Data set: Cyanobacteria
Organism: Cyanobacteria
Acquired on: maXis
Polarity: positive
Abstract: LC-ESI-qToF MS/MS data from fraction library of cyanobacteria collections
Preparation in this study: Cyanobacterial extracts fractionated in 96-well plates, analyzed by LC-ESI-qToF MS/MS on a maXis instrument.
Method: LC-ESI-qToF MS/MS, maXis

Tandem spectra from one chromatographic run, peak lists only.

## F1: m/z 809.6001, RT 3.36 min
strong (>30%): 791.561 792.570 807.561
medium (5-30%): 151.072 219.099 262.189 298.841 333.204 365.189 425.210 469.129 504.364 709.532 774.646 777.606 793.438 793.565 807.087

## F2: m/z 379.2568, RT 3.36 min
strong (>30%): 377.229
medium (5-30%): 126.003 153.020 179.174 203.141 228.174 235.076 244.210 248.204 272.906 308.257 313.797 319.130 320.091 331.260 331.762 333.783 335.119

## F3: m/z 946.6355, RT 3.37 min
strong (>30%): 95.082 145.065 189.093 224.057 246.227 269.266 277.080 312.170 412.271 525.239 621.248 687.555 748.831 759.952 810.568 942.577 943.567 944.591

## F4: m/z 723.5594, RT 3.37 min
strong (>30%): 229.074 379.242
medium (5-30%): 205.117 207.098 211.063 223.066 233.091 239.093 259.085 261.172 295.113 363.146 365.190 366.208 380.247 381.161 560.401 720.398

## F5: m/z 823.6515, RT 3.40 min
strong (>30%): 139.056 163.116 191.961 194.098 215.141 278.061 297.127 350.164 379.246 401.164 423.272 455.193 465.212 473.197 491.136 492.226 500.129 663.437

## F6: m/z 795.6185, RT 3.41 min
strong (>30%): 793.579
medium (5-30%): 177.090 285.261 379.244 393.219 409.219 441.198 749.588 791.574 792.572
weak (<5%): 66.031 209.054 411.222 415.210 423.199 426.225 437.255 750.591

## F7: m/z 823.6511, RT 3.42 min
strong (>30%): 168.067 214.113 236.050 252.158 306.146 331.194 373.210 393.225 409.219 411.214 431.206 441.714 457.220 467.156 510.151 542.215 693.265 821.607

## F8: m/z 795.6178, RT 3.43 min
strong (>30%): 793.580
medium (5-30%): 253.141 365.193 367.219 377.833 379.245 381.261 389.203 393.228 409.221 453.188 571.359 749.605 750.605 775.579 791.552 793.413
weak (<5%): 377.262

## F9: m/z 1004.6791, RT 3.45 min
strong (>30%): 175.075 191.126 215.110 219.126 269.100 324.163 379.149 445.255 479.285 489.106 529.063 630.278 688.500 828.609 1000.611 1001.622 1002.591 1002.645

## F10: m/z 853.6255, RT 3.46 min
strong (>30%): 149.064 243.106 247.074 275.159 282.137 389.156 406.206 427.235 429.221 431.226 442.509 462.747 505.201 569.264 793.595 808.022 833.473 834.358

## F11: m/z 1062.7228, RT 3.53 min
strong (>30%): 158.018 195.119 203.064 215.069 315.159 377.227 416.204 425.207 447.193 475.104 519.206 609.335 703.852 711.251 717.361 749.181 1059.600 1060.663

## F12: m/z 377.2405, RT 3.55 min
strong (>30%): 125.023 129.037 139.047 142.085 144.092 148.086 160.121 181.101 242.108 244.149 257.159 273.138 311.742 321.186 348.669 349.149 351.204 375.215

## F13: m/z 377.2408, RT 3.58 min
strong (>30%): 375.215
medium (5-30%): 105.072 133.101 147.076 166.122 182.114 209.120 218.047 235.128 239.114 241.199 265.716 301.983 307.244 332.785 342.289 357.212 364.198

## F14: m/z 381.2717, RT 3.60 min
strong (>30%): 379.202 379.243
medium (5-30%): 107.088 111.078 119.087 178.077 183.085 190.094 210.957 235.131 271.170 279.144 289.176 297.097 298.147 302.994 303.156 307.133

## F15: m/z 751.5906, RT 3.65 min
strong (>30%): 111.085 137.102 151.075 167.109 175.147 189.165 245.114 293.183 301.182 301.213 353.172 377.238 381.259 393.227 395.236 425.216 443.209 749.437

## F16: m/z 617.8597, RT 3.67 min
strong (>30%): 463.753 608.821 615.405
medium (5-30%): 113.060 192.088 351.208 367.177 377.176 383.708 387.267 405.360 412.724 437.751 462.289 477.793 478.754 562.316 609.809

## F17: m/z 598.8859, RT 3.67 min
strong (>30%): 100.115 215.102 227.175 243.167 247.178 261.161 298.144 300.195 309.184 362.171 383.227 445.206 475.252 542.322 542.829 543.323 589.863 590.352

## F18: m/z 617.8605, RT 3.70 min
strong (>30%): 333.200 364.857 402.752 421.236 430.760 435.655 476.758 485.149 505.280 505.344 547.286 556.795 584.249 585.833 603.849 614.270 615.260 615.408

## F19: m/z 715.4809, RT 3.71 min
strong (>30%): 192.044 246.025 263.076 275.199 349.197 393.223 407.249 411.187 425.290 437.197 465.203 479.259 503.240 543.226 559.691 561.967 596.374 683.427

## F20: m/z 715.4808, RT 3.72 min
strong (>30%): 184.068 237.106 258.155 269.113 375.217 378.151 379.146 383.248 391.158 391.209 393.226 408.093 571.383 651.400 671.466 683.433 683.533 684.429

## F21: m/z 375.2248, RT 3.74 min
strong (>30%): 105.070 119.086 149.093 165.099 173.023 199.112 211.117 222.070 248.108 250.130 270.084 277.143 284.180 286.149 298.071 302.149 353.079 373.197

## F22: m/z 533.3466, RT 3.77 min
strong (>30%): 114.936 155.140 166.080 201.022 207.094 221.104 233.119 253.160 269.087 272.095 293.179 304.099 355.719 380.274 454.185 501.207 504.285 516.381

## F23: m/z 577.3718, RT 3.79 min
strong (>30%): 124.108 133.099 159.093 225.115 227.181 233.119 257.156 279.158 379.658 387.675 397.709 411.198 413.133 426.793 486.044 507.261 570.253 574.337

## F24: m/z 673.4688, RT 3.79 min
strong (>30%): 179.068 193.054 207.137 237.094 267.009 318.169 346.155 349.197 375.210 388.721 433.175 453.269 519.315 535.233 595.258 596.249 634.211 671.314

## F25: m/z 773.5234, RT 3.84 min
strong (>30%): 84.985 111.080 143.107 211.067 325.946 334.101 364.206 391.212 437.193 441.172 444.178 517.277 533.467 571.404 629.414 727.325 769.358 771.554

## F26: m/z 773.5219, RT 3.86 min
strong (>30%): 437.199 455.301
medium (5-30%): 157.102 165.048 203.184 265.253 292.006 377.227 407.209 464.128 477.255 502.055 574.319 609.356 618.353 652.045 712.465 741.478

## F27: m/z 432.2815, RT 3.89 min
strong (>30%): 175.113 187.149 207.060 214.108 240.163 252.036 267.199 285.168 290.153 302.164 305.176 331.188 334.142 342.218 369.696 370.228 387.167 401.223

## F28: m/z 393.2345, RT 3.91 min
strong (>30%): 205.084 235.129 347.183 391.209
medium (5-30%): 123.045 191.068 194.126 236.136 249.145 303.117 307.158 315.173 317.185 331.683 334.692 349.200 375.214 376.229

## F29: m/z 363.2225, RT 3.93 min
strong (>30%): 221.115
medium (5-30%): 131.090 140.146 183.137 193.079 195.018 221.149 222.123 235.133 240.916 276.167 305.139 306.138 315.191 331.183 335.672 361.194 361.237

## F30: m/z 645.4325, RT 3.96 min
strong (>30%): 169.061 176.988 235.075 277.195 286.191 317.114 333.158 343.194 346.164 348.839 393.217 413.200 478.744 486.152 522.311 542.891 567.157 643.355

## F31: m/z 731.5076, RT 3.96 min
strong (>30%): 143.087 215.152 311.028 342.207 357.852 364.211 375.213 377.229 378.232 380.812 391.164 399.217 417.186 455.978 491.709 697.231 702.263 714.821

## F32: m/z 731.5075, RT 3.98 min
strong (>30%): 113.063 138.111 191.109 220.146 249.073 275.092 324.119 356.665 375.217 377.229 391.209 411.250 450.264 470.742 545.803 590.557 697.227 716.312

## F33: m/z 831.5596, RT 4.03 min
strong (>30%): 157.087 171.137 195.135 327.095 331.160 393.226 409.037 409.226 427.116 437.196 438.008 545.886 619.321 684.049 698.346 799.514 816.518 829.558

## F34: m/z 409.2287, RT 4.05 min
strong (>30%): 221.078 223.130 235.130 295.153 363.182 376.215
medium (5-30%): 234.158 249.146 263.161 279.158 280.159 303.159 305.170 321.167 331.186 375.213 407.237 407.271

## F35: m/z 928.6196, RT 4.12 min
strong (>30%): 171.120 251.148 273.087 346.226 362.230 423.204 424.236 453.011 486.299 608.869 613.932 717.469 783.551 800.125 827.569 881.535 925.642 926.579

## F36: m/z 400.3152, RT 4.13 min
strong (>30%): 382.295 383.299
medium (5-30%): 109.101 134.071 136.080 142.057 155.122 250.253 278.248 292.305 294.247 300.136 322.093 334.294 337.298 352.285 353.295 384.306

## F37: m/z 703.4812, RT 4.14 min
strong (>30%): 195.145 211.116 218.920 235.131 252.060 268.184 303.240 361.233 378.968 379.203 427.673 505.475 535.242 537.638 539.657 592.987 700.367 701.301

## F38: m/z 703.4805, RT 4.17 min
strong (>30%): 135.004 292.233 307.119 350.231 365.155 410.223 422.274 467.158 472.142 517.163 539.056 555.158 560.271 566.093 568.709 594.762 671.436 683.269

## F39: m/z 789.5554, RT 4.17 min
strong (>30%): 100.938 165.096 231.215 312.139 323.182 333.174 351.122 382.295 406.230 421.243 435.290 437.203 439.213 504.240 517.254 523.140 589.035 724.906

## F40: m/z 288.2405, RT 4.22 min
strong (>30%): 115.051 117.069 131.086 133.103 173.133 175.146 184.169 218.157 286.308
medium (5-30%): 110.107 119.088 119.149 128.838 164.070 183.133 212.109 258.123 261.179

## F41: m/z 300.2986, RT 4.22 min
strong (>30%): 59.890 98.094 102.014 109.103 123.115 147.116 158.103 175.118 179.975 200.785 217.084 235.136 238.254 251.116 264.142 282.054 284.304 289.118

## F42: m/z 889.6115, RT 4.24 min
strong (>30%): 114.038 147.122 251.166 263.173 375.207 391.814 483.967 581.396 685.966 740.525 816.614 825.522 843.366 857.612 876.295 886.536 886.621 887.618

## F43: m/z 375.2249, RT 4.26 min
strong (>30%): 193.086 221.115 235.129 275.161 357.206 360.287 373.189
medium (5-30%): 152.082 189.088 194.090 232.143 233.112 277.138 290.184 313.173 319.277 331.191 333.166

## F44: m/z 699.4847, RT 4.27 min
strong (>30%): 328.224 391.205 393.226
medium (5-30%): 149.052 193.110 223.142 291.153 297.055 329.231 336.181 338.948 362.230 365.076 376.219 377.240 392.212 394.226 408.178

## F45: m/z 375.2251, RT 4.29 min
strong (>30%): 189.093 193.080 221.114 235.127 275.164 290.180 333.168 345.201 357.208
medium (5-30%): 216.153 249.149 263.124 281.102 286.150 290.280 314.192 360.220 373.194

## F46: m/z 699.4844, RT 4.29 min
strong (>30%): 291.158 328.221 361.230 391.211 393.225 394.227
medium (5-30%): 167.045 301.164 347.181 363.182 366.076 374.206 377.226 457.084 466.770 525.221 697.279 697.450

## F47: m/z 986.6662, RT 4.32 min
strong (>30%): 217.952 224.141 226.962 229.122 251.182 262.083 318.158 346.943 379.220 404.047 526.658 576.412 614.897 667.044 804.569 812.819 937.153 942.502

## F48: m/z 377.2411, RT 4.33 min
strong (>30%): 221.114 235.132 333.167 375.216
medium (5-30%): 123.042 135.041 151.072 189.085 205.085 222.119 236.137 275.163 289.179 290.185 315.158 334.172 345.203 359.214

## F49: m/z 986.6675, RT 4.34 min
strong (>30%): 208.082 213.095 218.038 221.116 301.229 302.304 340.099 401.228 465.138 512.035 514.181 620.168 637.331 678.435 751.682 840.716 882.721 884.630

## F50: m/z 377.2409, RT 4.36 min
strong (>30%): 221.114 235.131 290.184 315.158 333.169 375.212
medium (5-30%): 189.089 205.083 209.112 223.132 249.145 259.127 275.161 277.137 289.178 331.189 359.219 359.265

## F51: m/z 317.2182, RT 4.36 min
strong (>30%): 127.040 130.083 147.080 147.114 161.096 180.982 183.119 205.051 210.177 211.043 238.148 270.947 271.169 273.185 297.178 299.203 315.189 315.229

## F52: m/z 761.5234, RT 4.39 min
strong (>30%): 156.112 159.841 194.092 223.132 233.112 237.136 357.206 364.994 391.210 393.226 407.182 409.196 410.217 424.225 627.766 641.258 688.149 718.772

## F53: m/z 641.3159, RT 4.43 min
strong (>30%): 79.889 131.081 235.164 249.149 339.259 364.197 461.698 507.232 523.270 552.266 565.008 567.254 568.276 569.280 602.306 619.028 623.273 629.712

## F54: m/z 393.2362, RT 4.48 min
strong (>30%): 205.083 233.115 317.206 391.206
medium (5-30%): 119.044 193.085 199.077 234.115 246.117 247.119 251.109 306.158 307.150 317.175 345.170 346.174 347.180 357.212

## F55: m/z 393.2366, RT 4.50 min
strong (>30%): 147.046 193.082 194.127 205.081 223.127 233.115 235.132 245.125 247.131 249.144 291.157 307.157 317.207 318.184 346.172 347.179 357.200
medium (5-30%): 391.205

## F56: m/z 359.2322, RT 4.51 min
strong (>30%): 147.123 152.105 180.115 186.068 187.076 188.073 192.884 240.925 249.123 258.131 260.188 301.248 315.153 325.167 341.699 344.020 357.202 357.256

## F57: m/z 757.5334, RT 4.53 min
strong (>30%): 162.072 183.067 211.048 290.183 331.168 339.188 341.206 341.949 375.215 377.232 378.261 393.219 401.234 407.180 464.185 475.253 635.365 744.603

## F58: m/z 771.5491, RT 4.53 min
strong (>30%): 107.090 177.166 183.121 327.152 359.222 377.223 378.319 400.276 417.222 418.168 615.409 629.419 697.535 700.541 715.545 716.540 733.564 769.579

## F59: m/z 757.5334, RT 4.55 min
strong (>30%): 149.063 166.094 199.082 230.950 253.127 280.161 289.171 359.220 377.227 378.235 391.215 395.120 400.280 400.334 401.229 441.344 529.353 596.302

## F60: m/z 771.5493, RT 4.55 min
strong (>30%): 185.132 615.405 616.406 631.440 697.542 751.568 769.571
medium (5-30%): 145.104 175.143 177.160 340.798 349.295 392.096 414.229 421.195 436.238 715.555 752.574

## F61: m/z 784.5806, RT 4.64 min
strong (>30%): 226.974 263.169 290.167 333.231 357.300 377.237 415.217 425.225 426.253 429.267 431.147 437.030 445.153 526.005 556.306 606.292 707.232 742.338

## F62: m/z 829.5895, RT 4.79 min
strong (>30%): 109.028 124.934 243.146 259.128 309.134 350.127 361.231 401.281 407.169 429.159 432.199 472.100 492.209 536.629 673.448 688.784 755.972 826.420

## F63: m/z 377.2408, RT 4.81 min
strong (>30%): 235.131 331.187 375.214
medium (5-30%): 189.087 193.083 217.119 223.130 236.134 261.147 264.172 275.163 288.169 289.175 290.188 332.190 345.200 359.219 360.226

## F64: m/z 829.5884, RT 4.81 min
strong (>30%): 156.100 348.164 585.131 673.443 674.463
medium (5-30%): 137.090 161.082 237.088 270.035 283.138 375.224 378.186 388.204 461.246 472.169 486.185 500.268 655.435

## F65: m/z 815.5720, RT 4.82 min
strong (>30%): 170.132 181.087 244.140 249.143 289.779 311.089 330.206 333.174 393.218 399.254 402.138 405.164 417.216 445.265 447.231 448.322 667.185 812.345

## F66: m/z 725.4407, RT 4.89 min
strong (>30%): 235.130 393.224 415.207
medium (5-30%): 229.078 233.115 236.134 256.973 289.185 337.176 355.186 356.183 357.147 357.200 359.215 375.210 377.231 394.229 416.210

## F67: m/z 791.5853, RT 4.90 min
strong (>30%): 235.130 377.223 393.223 394.228 423.234 425.219
medium (5-30%): 220.046 289.175 349.134 375.235 409.198 421.254 422.254 423.170 423.674 551.680 788.515 789.572

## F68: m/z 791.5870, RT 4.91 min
strong (>30%): 219.103 235.131 289.183 359.235 393.227 419.244 424.237 425.212 432.806
medium (5-30%): 193.082 271.121 353.246 377.231 416.222 422.206 423.279 435.186 746.455

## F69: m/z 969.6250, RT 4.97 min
strong (>30%): 331.157 349.170 350.170 367.179
medium (5-30%): 223.060 229.079 241.078 269.105 291.128 309.138 332.160 365.159 368.183 435.208 503.267 623.360 659.391 665.393

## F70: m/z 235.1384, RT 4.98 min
strong (>30%): 104.020 121.099 131.045 133.058 146.047 149.058 157.026 169.026 170.079 173.072 182.081 196.102 198.769 199.149 211.068 213.098 217.167 233.151

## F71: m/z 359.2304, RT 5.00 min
strong (>30%): 119.018 145.100 163.080 165.075 196.096 217.163 223.132 235.131 239.148 261.117 270.158 271.163 306.912 315.154 317.129 343.228 348.167 357.187

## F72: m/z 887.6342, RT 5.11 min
strong (>30%): 134.955 152.111 177.111 188.967 253.042 288.166 299.119 349.177 401.275 483.116 559.177 615.419 674.453 675.467 731.474 746.505 813.502 850.283

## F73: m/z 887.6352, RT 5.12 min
strong (>30%): 165.024 197.147 221.124 269.155 289.100 290.171 331.153 340.138 393.215 483.160 489.175 603.262 673.461 731.499 732.493 745.508 746.515 857.778

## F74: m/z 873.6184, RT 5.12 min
strong (>30%): 109.063 143.007 153.091 233.212 265.200 276.176 337.165 360.220 365.066 377.241 387.461 391.215 496.574 503.207 628.409 631.240 634.735 729.496
